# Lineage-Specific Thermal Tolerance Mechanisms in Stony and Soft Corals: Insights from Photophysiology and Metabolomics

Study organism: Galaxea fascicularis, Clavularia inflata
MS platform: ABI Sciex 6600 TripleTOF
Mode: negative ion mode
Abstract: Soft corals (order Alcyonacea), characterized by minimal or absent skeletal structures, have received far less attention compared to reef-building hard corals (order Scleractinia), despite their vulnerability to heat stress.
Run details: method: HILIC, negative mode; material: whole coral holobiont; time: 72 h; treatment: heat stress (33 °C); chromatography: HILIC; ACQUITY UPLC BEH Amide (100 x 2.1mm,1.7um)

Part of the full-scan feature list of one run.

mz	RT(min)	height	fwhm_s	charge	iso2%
781.5858	1.05	3.6e3	11	-	-
398.1261	1.05	3.4e3	23	-	-
870.6550	1.05	3.3e3	4	-	-
446.1980	1.05	3.2e3	8	-	-
195.1014	1.05	3.0e3	8	-	-
600.3979	1.05	2.8e3	17	-	-
911.5657	1.05	2.7e3	5	-	-
483.2674	1.05	2.3e3	6	-	-
830.5804	1.06	2.0e4	19	-	-
832.5681	1.06	1.7e4	9	1	-
790.5440	1.06	1.0e4	30	-	-
269.2114	1.06	7.2e3	6	-	-
969.5296	1.06	5.5e3	9	-	-
553.2656	1.06	5.0e3	15	-	-
339.1942	1.06	4.8e3	13	-	-
485.2717	1.06	4.2e3	6	-	-
154.0502	1.06	4.1e3	7	-	-
481.2537	1.06	3.2e3	14	-	-
383.2771	1.07	1.5e4	8	1	-
112.0397	1.07	6.1e3	31	-	-
847.6054	1.07	4.3e3	7	-	-
332.2666	1.07	2.1e3	4	-	-
247.0302	1.07	1.9e3	5	-	-
839.4927	1.08	2.6e4	12	1	28
804.5716	1.08	1.2e4	5	1	45
837.4773	1.08	1.0e4	16	-	-
782.6086	1.08	1.0e4	8	1	-
845.6034	1.08	7.3e3	7	-	-
796.6233	1.08	5.5e3	7	-	-
286.0891	1.08	5.0e3	22	-	-
228.0326	1.08	4.8e3	14	-	-
247.1329	1.08	4.5e3	12	-	-
324.0670	1.08	3.9e3	5	-	-
873.6347	1.08	3.8e3	7	-	-
378.2395	1.08	3.5e3	7	-	-
801.5386	1.08	3.1e3	7	-	-
332.1529	1.08	3.1e3	11	-	-
474.2565	1.08	2.6e3	9	-	-
439.1933	1.08	2.5e3	5	-	-
205.0344	1.08	2.3e3	13	-	-
645.3513	1.08	2.3e3	4	-	-
345.1681	1.08	2.3e3	5	-	-
141.0180	1.08	2.3e3	20	-	-
208.0222	1.08	2.2e3	14	-	-
462.2955	1.08	2.1e3	7	-	-
169.0512	1.10	1.6e4	23	-	-
316.1984	1.10	1.3e4	9	-	-
157.1226	1.10	1.3e4	81	-	-
210.0222	1.10	9.7e3	17	-	-
284.2660	1.10	6.2e3	45	-	-
190.0865	1.10	5.9e3	9	-	-
279.2313	1.10	4.7e3	19	-	-
736.5258	1.10	4.2e3	7	-	-
223.0273	1.10	3.5e3	90	-	-
871.6135	1.10	2.8e3	5	-	-
254.2192	1.10	2.8e3	9	-	-
189.1272	1.10	2.4e3	5	-	-
719.1874	1.10	2.3e3	5	-	-
119.9753	1.10	2.1e3	11	-	-
233.1537	1.11	6.9e3	90	-	-
311.2195	1.11	6.9e3	5	-	-
334.1632	1.11	2.7e3	9	-	-
425.1181	1.11	2.5e3	7	-	-
217.0972	1.12	4.6e3	9	-	-
246.0354	1.12	3.2e3	8	-	-
172.0244	1.12	2.5e3	15	-	-
277.1159	1.13	1.5e4	9	-	-
239.0507	1.13	9.5e3	15	-	-
184.1335	1.13	6.8e3	12	-	-
537.3021	1.13	6.7e3	9	-	-
371.1947	1.13	6.6e3	8	-	-
306.1365	1.13	6.2e3	17	-	-
233.1169	1.13	5.0e3	9	-	-
887.5527	1.13	4.8e3	12	-	-
219.1744	1.13	4.7e3	91	-	-
597.3231	1.13	4.4e3	7	-	-
804.5955	1.13	4.3e3	7	-	-
125.9281	1.13	4.1e3	53	-	-
255.0167	1.13	3.9e3	11	-	-
265.1105	1.13	3.8e3	6	-	-
417.2198	1.13	3.5e3	7	-	-
304.1021	1.13	3.3e3	6	-	-
290.1050	1.13	3.3e3	9	-	-
194.0451	1.13	3.1e3	11	-	-
313.0957	1.13	3.1e3	5	-	-
566.2127	1.13	3.0e3	15	-	-
167.0708	1.13	2.6e3	7	-	-
185.1532	1.13	2.4e3	19	-	-
228.1233	1.14	8.4e3	13	-	-
169.0859	1.14	8.1e3	12	-	-
405.2743	1.14	7.3e3	11	-	-
221.1166	1.14	6.7e3	9	-	-
800.5472	1.14	6.1e3	7	-	-
125.0238	1.14	6.0e3	8	-	-
231.0984	1.14	4.6e3	9	-	-
811.4601	1.14	4.5e3	14	-	-
536.2952	1.14	3.7e3	11	-	-
270.9990	1.14	2.7e3	7	-	-
138.0572	1.14	2.2e3	6	-	-
367.2100	1.15	3.3e4	9	1	-
283.2626	1.15	3.1e4	60	-	-
242.0489	1.15	2.6e4	17	1	-
171.0766	1.15	1.9e4	9	-	-
137.0600	1.15	1.0e4	13	-	-
369.1807	1.15	3.7e3	14	-	-
212.0557	1.15	2.6e3	23	-	-
819.5241	1.16	2.3e4	14	1	-
817.5111	1.16	2.0e4	11	1	-
789.4820	1.16	1.1e4	7	-	-
593.2332	1.16	4.8e3	6	-	-
508.2275	1.16	3.4e3	11	-	-
591.2570	1.16	2.9e3	5	-	-
391.1577	1.16	2.8e3	12	-	-
845.5023	1.16	2.7e3	8	-	-
267.1947	1.17	9.4e3	10	-	-
700.2562	1.17	9.4e3	7	1	-
273.0801	1.17	7.9e3	28	-	-
349.2347	1.17	7.6e3	12	-	-
278.1027	1.17	6.7e3	8	-	-
215.1027	1.17	4.1e3	11	-	-
244.0423	1.17	3.3e3	5	-	-
430.2072	1.17	2.9e3	5	-	-
236.0937	1.17	2.7e3	5	-	-
395.1670	1.17	2.4e3	6	-	-
193.1224	1.17	2.4e3	8	-	-
150.0557	1.17	2.3e3	10	-	-
209.0566	1.17	2.0e3	5	-	-
205.0872	1.17	2.0e3	3	-	-
637.2626	1.19	1.4e4	8	1	-
99.9253	1.19	1.2e4	57	-	-
565.2107	1.19	1.1e4	17	-	-
726.5443	1.19	9.2e3	10	1	-
117.9283	1.19	4.6e3	49	-	-
246.0759	1.19	3.7e3	19	-	-
175.1118	1.19	2.6e3	9	-	-
789.4788	1.20	1.2e4	11	1	-
673.2393	1.20	1.2e4	8	1	42
787.4612	1.20	5.2e3	10	-	-
148.0391	1.20	4.3e3	23	-	-
483.1133	1.20	3.9e3	24	-	-
806.5688	1.20	3.9e3	17	-	-
823.5438	1.20	3.9e3	9	-	-
607.4172	1.20	3.5e3	6	-	-
139.0757	1.20	2.7e3	12	-	-
207.0512	1.20	2.7e3	7	-	-
275.0139	1.20	2.2e3	5	-	-
621.4318	1.21	1.2e4	8	1	-
821.5342	1.21	1.0e4	13	1	-
293.2098	1.21	9.2e3	7	-	-
258.0607	1.21	9.2e3	32	-	-
300.0391	1.21	8.0e3	13	-	-
785.4464	1.21	7.0e3	11	1	-
523.2552	1.21	5.7e3	14	-	-
208.0631	1.21	5.7e3	18	-	-
283.1175	1.21	5.7e3	18	-	-
415.1788	1.21	4.5e3	9	-	-
647.4482	1.21	4.0e3	7	1	-
762.5233	1.21	3.0e3	6	-	-
556.2112	1.21	2.9e3	13	-	-
163.0755	1.21	2.6e3	6	-	-
100.9297	1.21	2.3e3	22	-	-
341.0936	1.21	2.3e3	5	-	-
178.0492	1.21	2.0e3	6	-	-
377.2381	1.22	2.7e4	19	1	-
347.2195	1.22	1.4e4	9	1	-
387.1793	1.22	3.4e3	25	-	-
220.1456	1.22	3.3e3	48	-	-
779.4947	1.23	3.9e3	9	-	-
423.1989	1.23	3.6e3	11	-	-
254.1012	1.23	2.5e3	5	-	-
214.0707	1.23	2.4e3	15	-	-
890.5917	1.23	2.2e3	10	-	-
291.0850	1.23	2.1e3	5	-	-
89.0240	1.23	1.9e3	14	-	-
217.1434	1.24	1.4e4	6	-	-
413.1787	1.24	1.2e4	9	1	-
796.5188	1.24	9.3e3	13	-	-
170.9961	1.24	6.8e3	12	-	-
124.0397	1.24	6.6e3	15	-	-
635.3142	1.24	6.0e3	7	-	-
637.3284	1.24	6.0e3	9	-	-
476.1736	1.24	5.4e3	9	-	-
383.1079	1.24	4.6e3	38	-	-
550.3113	1.24	4.3e3	11	-	-
652.2627	1.24	2.1e3	5	-	-
393.1112	1.25	8.8e3	25	-	-
170.0455	1.25	8.7e3	35	-	-
373.1983	1.25	6.7e3	21	-	-
527.2517	1.25	4.3e3	23	-	-
304.0984	1.25	3.4e3	9	-	-
1083.5955	1.25	2.9e3	5	-	-
264.0870	1.25	2.4e3	15	-	-
198.0659	1.25	2.2e3	11	-	-
263.1273	1.25	2.1e3	6	-	-
273.1845	1.26	2.1e4	7	1	-
761.4467	1.26	1.7e4	13	1	-
712.5331	1.26	6.7e3	9	1	-
804.5510	1.26	6.0e3	26	-	-
776.5477	1.26	5.5e3	15	-	-
745.4931	1.26	5.4e3	17	-	-
